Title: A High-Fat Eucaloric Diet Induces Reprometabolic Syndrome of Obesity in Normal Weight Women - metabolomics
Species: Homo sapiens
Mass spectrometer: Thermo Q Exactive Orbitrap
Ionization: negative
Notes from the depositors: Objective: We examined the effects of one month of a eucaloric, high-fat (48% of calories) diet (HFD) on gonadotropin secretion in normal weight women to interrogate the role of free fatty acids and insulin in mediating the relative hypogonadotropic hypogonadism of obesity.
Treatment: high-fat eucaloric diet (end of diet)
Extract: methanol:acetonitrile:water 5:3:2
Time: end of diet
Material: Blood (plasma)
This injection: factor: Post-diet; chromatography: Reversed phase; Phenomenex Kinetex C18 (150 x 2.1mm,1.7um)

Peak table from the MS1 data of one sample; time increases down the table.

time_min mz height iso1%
0.55 150.887 7.6e4 -
0.55 176.022 7.1e4 -
0.55 448.990 6.9e4 -
0.55 154.918 6.2e4 -
0.55 150.860 4.9e4 -
0.55 82.970 3.7e5 -
0.55 274.105 2.9e5 -
0.55 159.844 2.3e5 -
0.55 174.946 2.3e5 -
0.55 340.001 2.1e5 -
0.55 74.939 1.9e5 -
0.55 200.973 1.4e5 -
0.55 479.946 1.3e5 -
0.55 772.009 1.3e5 -
0.55 161.011 1.1e5 -
0.55 445.979 1.1e5 -
0.55 436.488 1.1e5 -
0.55 180.859 1.0e5 -
0.55 386.990 9.6e4 -
0.55 366.008 9.4e4 -
0.55 441.972 9.0e4 -
0.55 178.858 7.8e4 -
0.55 491.488 7.1e4 -
0.55 487.976 6.8e4 -
0.56 78.917 3.5e5 -
0.56 356.983 3.2e5 -
0.56 85.999 2.8e5 -
0.56 355.985 2.6e5 -
0.56 161.841 2.1e5 -
0.56 407.990 1.8e5 -
0.56 357.982 1.6e5 -
0.56 256.016 1.6e5 -
0.56 358.980 1.3e5 -
0.56 290.993 1.3e5 -
0.56 383.486 1.2e5 -
0.56 382.486 1.2e5 -
0.56 224.007 1.1e5 -
0.56 252.974 1.1e5 -
0.56 149.045 1.0e5 -
0.56 437.487 9.6e4 -
0.56 410.985 7.7e4 -
0.56 156.983 7.3e4 -
0.56 125.945 3.4e5 -
0.56 123.948 3.2e5 -
0.56 328.485 3.0e5 -
0.56 199.969 3.0e5 -
0.56 300.005 2.9e5 -
0.56 377.956 2.9e5 -
0.56 330.482 2.7e5 -
0.56 342.987 2.6e5 -
0.56 106.921 2.1e5 -
0.56 108.918 2.1e5 -
0.56 331.481 1.5e5 -
0.56 208.934 1.5e5 -
0.56 193.035 1.2e5 -
0.56 515.993 1.1e5 -
0.56 201.802 1.0e5 -
0.56 489.491 8.8e4 -
0.56 353.987 7.7e4 -
0.56 466.984 7.2e4 -
0.56 169.006 6.8e4 -
0.57 303.980 4.0e5 -
0.57 329.483 3.6e5 -
0.57 250.976 3.4e5 -
0.57 354.986 3.4e5 -
0.57 246.982 3.3e5 -
0.57 462.990 2.5e5 -
0.57 299.986 2.4e5 -
0.57 464.986 2.0e5 -
0.57 147.029 1.8e5 -
0.57 305.977 1.6e5 -
0.57 327.486 1.5e5 -
0.57 411.984 1.4e5 -
0.57 463.988 1.4e5 -
0.57 415.948 1.3e5 -
0.57 434.972 1.3e5 -
0.57 461.992 1.1e5 -
0.57 369.983 1.1e5 -
0.57 91.965 1.0e5 -
0.57 97.003 1.0e5 -
0.57 384.484 9.9e4 -
0.57 417.946 9.4e4 -
0.57 421.481 9.2e4 -
0.57 204.070 9.0e4 -
0.57 222.010 8.8e4 -
0.57 177.859 7.3e4 -
0.57 178.949 6.8e4 -
0.57 110.916 6.7e4 -
0.57 447.983 6.2e4 -
0.57 94.003 6.1e4 -
0.57 378.981 5.7e4 -
0.57 762.949 5.2e4 -
0.57 108.901 4.7e4 -
0.57 158.962 4.2e4 -
0.57 288.998 3.8e5 -
0.57 129.018 2.9e5 -
0.57 182.031 2.3e5 -
0.57 409.986 2.1e5 -
0.57 286.026 2.1e5 -
0.57 349.006 2.0e5 -
0.57 176.836 1.7e5 -
0.57 432.975 1.7e5 -
0.57 160.061 1.5e5 -
0.57 460.993 1.5e5 -
0.57 100.003 1.2e5 -
0.57 375.985 1.1e5 -
0.57 116.003 1.1e5 -
0.57 168.831 1.0e5 -
0.57 485.979 8.2e4 -
0.57 189.040 8.2e4 -
0.57 158.938 7.8e4 -
0.57 173.842 7.3e4 -
0.57 513.996 5.0e4 -
0.57 122.974 4.4e4 -
0.57 159.040 3.8e4 -
0.58 130.888 3.8e5 15
0.58 128.891 3.5e5 -
0.58 157.862 3.3e5 -
0.58 195.050 2.4e5 -
0.58 167.996 1.4e5 -
0.58 200.931 1.2e5 -
0.58 688.998 1.2e5 63
0.58 760.952 1.0e5 -
0.58 190.892 1.0e5 -
0.58 322.002 1.0e5 -
0.58 366.985 9.8e4 -
0.58 198.934 9.8e4 -
0.58 192.889 9.6e4 -
0.58 284.993 8.2e4 -
0.58 175.839 6.9e4 -
0.58 210.931 6.7e4 -
0.58 140.011 6.6e4 -
0.58 330.016 5.7e4 -
0.58 182.056 4.6e4 -
0.58 226.004 4.3e4 -
0.58 166.012 3.7e5 -
0.58 154.868 3.7e5 -
0.58 204.994 2.7e5 -
0.58 156.865 2.3e5 -
0.58 151.873 1.8e5 -
0.58 130.050 1.7e5 -
0.58 96.921 1.7e5 -
0.58 724.975 1.6e5 -
0.58 167.833 1.5e5 -
0.58 156.924 1.4e5 -
0.58 76.987 1.4e5 -
0.58 463.954 1.3e5 -
0.58 139.025 1.3e5 -
0.58 181.000 1.2e5 -
0.58 125.000 1.2e5 -
0.58 96.019 1.0e5 -
0.58 140.009 7.5e4 -
0.58 306.938 4.6e4 -
0.59 136.050 4.0e5 -
0.59 139.870 3.3e5 -
0.59 84.008 3.1e5 -
0.59 548.001 2.9e5 -
0.59 91.002 2.6e5 -
0.59 199.010 2.6e5 -
0.59 99.924 2.6e5 -
0.59 112.998 2.5e5 -
0.59 206.032 2.4e5 -
0.59 87.019 2.4e5 -
0.59 296.038 2.2e5 -
0.59 124.014 2.1e5 -
0.59 108.019 2.1e5 -
0.59 165.040 1.8e5 -
0.59 403.951 1.8e5 -
0.59 129.029 1.6e5 -
0.59 172.946 1.6e5 -
0.59 226.976 1.6e5 -
0.59 244.968 1.5e5 -
0.59 148.051 1.5e5 -
0.59 169.863 1.4e5 -
0.59 140.045 1.4e5 -
0.59 144.029 1.4e5 -
0.59 264.998 1.3e5 -
0.59 121.039 1.2e5 -
0.59 155.045 1.1e5 -
0.59 126.030 1.1e5 -
0.59 112.014 1.1e5 -
0.59 110.023 1.0e5 -
0.59 215.936 1.0e5 -
0.59 264.989 9.0e4 -
0.59 139.001 8.7e4 -
0.59 139.050 8.4e4 -
0.59 121.013 8.2e4 -
0.59 152.883 7.8e4 -
0.59 240.975 7.3e4 -
0.59 126.018 7.2e4 -
0.59 118.040 6.1e4 -
0.59 189.087 5.6e4 -
0.59 441.925 4.8e4 -
0.59 84.019 4.6e4 -
0.59 80.024 4.3e4 -
0.59 142.025 4.0e4 -
0.59 110.043 3.9e4 -
0.59 146.035 3.7e4 -
0.59 254.990 3.3e5 -
0.59 135.970 3.1e5 -
0.59 73.028 2.7e5 -
0.59 146.982 2.5e5 -
0.59 98.965 2.5e5 -
0.59 201.025 2.3e5 -
0.59 118.898 2.1e5 -
0.59 260.024 2.0e5 -
0.59 234.976 2.0e5 -
0.59 165.004 1.9e5 -
0.59 152.886 1.4e5 -
0.59 217.003 1.4e5 -
0.59 187.009 1.3e5 -
0.59 235.974 1.2e5 -
0.59 151.006 1.2e5 -
0.59 138.889 1.1e5 -
0.59 213.879 1.0e5 -
0.59 123.055 1.0e5 -
0.59 443.921 9.6e4 -
0.59 143.045 8.7e4 -
0.59 127.014 7.8e4 -
0.59 142.050 7.8e4 -
0.59 236.971 7.1e4 -
0.59 120.055 6.5e4 -
0.59 144.065 5.5e4 -
0.59 171.051 5.1e4 -
0.59 104.024 3.8e4 -
0.59 113.071 3.7e4 -
0.60 87.044 2.7e5 -
0.60 181.050 2.1e5 -
0.60 198.028 1.6e5 -
0.60 112.984 1.5e5 -
0.60 187.097 1.3e5 -
0.60 220.028 1.1e5 -
0.60 74.960 9.5e4 -
0.60 194.045 8.7e4 -
0.60 99.006 8.0e4 -
0.60 124.039 7.2e4 -
0.60 158.892 7.0e4 -
0.60 383.987 6.6e4 -
0.60 152.938 5.3e4 -
0.60 105.959 4.2e4 -
0.60 126.055 3.8e4 -
0.61 321.966 2.9e5 -
0.61 162.893 1.7e5 -
0.61 144.011 1.2e5 -
0.61 156.894 1.1e5 -
0.61 323.963 8.2e4 -
0.61 161.893 7.0e4 -
0.61 84.989 6.3e4 -
0.61 154.946 4.9e4 -
0.61 176.983 4.7e4 -
0.61 172.957 3.7e5 -
0.61 194.905 2.7e5 -
0.61 150.022 2.0e5 -
0.61 96.976 9.4e4 -
0.61 383.967 8.6e4 -
0.61 100.984 8.0e4 -
0.61 260.999 7.3e4 -
0.61 244.998 6.7e4 -
0.61 173.957 4.5e4 -
0.61 216.854 4.0e4 -
0.61 195.905 3.8e4 -
0.61 84.950 3.7e4 -
0.61 162.967 3.5e4 -
0.61 240.871 3.2e4 -
0.61 230.992 2.8e4 -
0.63 181.965 1.3e5 -
0.63 205.017 1.1e5 -
0.63 274.141 5.1e4 -
0.63 403.926 3.3e4 -
0.63 347.014 1.8e4 -
0.63 432.059 3.5e5 16
0.63 203.020 3.2e5 -
0.63 167.043 3.0e5 -
0.63 126.002 2.6e5 -
0.63 243.039 1.4e5 -
0.63 292.059 1.2e5 -
0.63 125.009 1.2e5 -
0.63 411.005 8.9e4 -
0.63 265.021 7.6e4 -
0.63 79.956 6.8e4 -
0.63 214.048 5.5e4 -
0.63 284.980 2.8e4 -
0.64 313.113 3.6e5 -
0.64 311.110 3.3e5 -
0.64 146.058 2.1e5 -
0.64 213.049 1.4e5 -
0.64 120.011 1.3e5 -
0.64 347.108 1.1e5 -
0.64 434.107 5.9e4 -
0.64 186.038 4.7e4 -
0.64 287.086 4.6e4 -
0.64 168.066 4.5e4 -
0.64 275.018 4.2e4 -
0.64 156.027 3.5e4 -
0.64 206.010 3.3e4 -
0.64 153.030 1.8e4 -
0.64 354.152 3.9e5 14
0.64 175.024 3.0e5 -
0.64 269.088 3.0e5 10
0.64 323.110 3.0e5 -
0.64 130.050 2.7e5 -
0.64 95.012 2.5e5 -
0.64 125.023 2.5e5 -
0.64 213.017 2.2e5 -
0.64 193.035 1.8e5 -
0.64 237.061 1.3e5 -
0.64 300.076 8.3e4 -
0.64 226.057 7.9e4 -
0.64 271.068 6.3e4 -
0.64 218.067 5.8e4 -
0.64 180.033 4.8e4 -
0.64 355.136 4.6e4 -
0.64 342.140 4.1e4 -
0.64 296.099 3.5e4 -
0.64 255.072 3.1e4 -
0.64 107.034 3.0e4 -
0.64 164.038 2.6e4 -
0.65 466.053 4.0e5 23
0.65 159.029 3.7e5 -
0.65 117.018 3.3e5 -
0.65 178.050 2.6e5 -
0.65 357.104 1.4e5 -
0.65 141.018 1.3e5 -
0.65 299.098 1.3e5 -
0.65 307.115 1.0e5 -
0.65 316.117 7.0e4 -
0.65 353.561 5.8e4 -
0.65 282.120 1.9e5 -
0.65 99.007 1.5e5 -
0.65 247.023 1.5e5 -
0.65 151.060 1.1e5 -
0.65 261.059 1.1e5 -
0.65 381.102 1.1e5 -
0.65 222.062 9.9e4 -
0.65 157.036 8.4e4 -
0.65 147.029 7.5e4 -
0.65 97.028 7.1e4 -
0.65 254.044 6.3e4 -
0.65 139.983 5.9e4 -
0.65 341.109 4.8e4 -
0.65 296.992 4.5e4 -
0.65 321.081 4.1e4 -
0.65 217.048 3.4e4 -
0.65 207.051 3.3e4 -
0.66 367.106 4.0e5 -
0.66 340.162 1.3e5 -
0.66 306.168 1.2e5 -
0.66 366.109 9.5e4 -
0.66 212.065 8.8e4 -
0.66 241.999 8.4e4 -
0.66 89.026 8.3e4 -
0.66 176.092 7.1e4 -
0.66 132.065 5.3e4 -
0.66 162.076 5.2e4 -
0.66 261.979 3.9e4 -
0.66 242.052 3.5e4 -
0.67 206.103 3.2e5 -
0.67 196.074 1.1e5 -
0.67 222.098 9.8e4 -
0.67 137.891 8.2e4 -
0.67 142.050 7.8e4 -
0.67 262.987 7.6e4 -
0.67 151.039 6.5e4 -
0.67 99.044 4.6e4 -
0.67 151.025 2.8e5 -
0.67 199.037 2.3e5 -
0.67 137.023 2.0e5 -
0.67 134.027 1.7e5 -
0.67 159.893 1.2e5 -
0.67 155.070 4.3e4 -
0.67 112.987 4.2e4 -
0.67 92.973 2.4e4 -
0.67 183.027 2.1e4 -
0.68 310.151 2.6e5 -
0.68 279.039 2.0e5 -
0.68 157.086 1.8e5 -
0.68 143.070 1.5e5 -
0.68 159.102 1.3e5 -
0.68 198.074 9.1e4 -
0.68 334.126 8.2e4 -
0.68 212.059 8.0e4 -
0.68 140.009 7.7e4 -
0.68 145.086 7.4e4 -
0.68 144.066 6.5e4 -
0.68 467.064 4.5e4 -
0.68 183.102 4.2e4 -
0.68 267.073 3.5e4 -
0.68 157.013 3.2e4 -
0.68 463.094 3.1e4 -
0.68 180.077 2.8e4 -
0.68 67.029 2.3e4 -
0.68 346.011 1.8e5 -
0.68 283.994 1.6e5 -
0.68 171.102 1.4e5 -
0.68 202.048 1.2e5 -
0.68 160.892 1.2e5 -
0.68 283.030 8.1e4 -
0.68 171.048 7.8e4 -
0.68 238.025 7.2e4 -
0.68 164.895 6.9e4 -
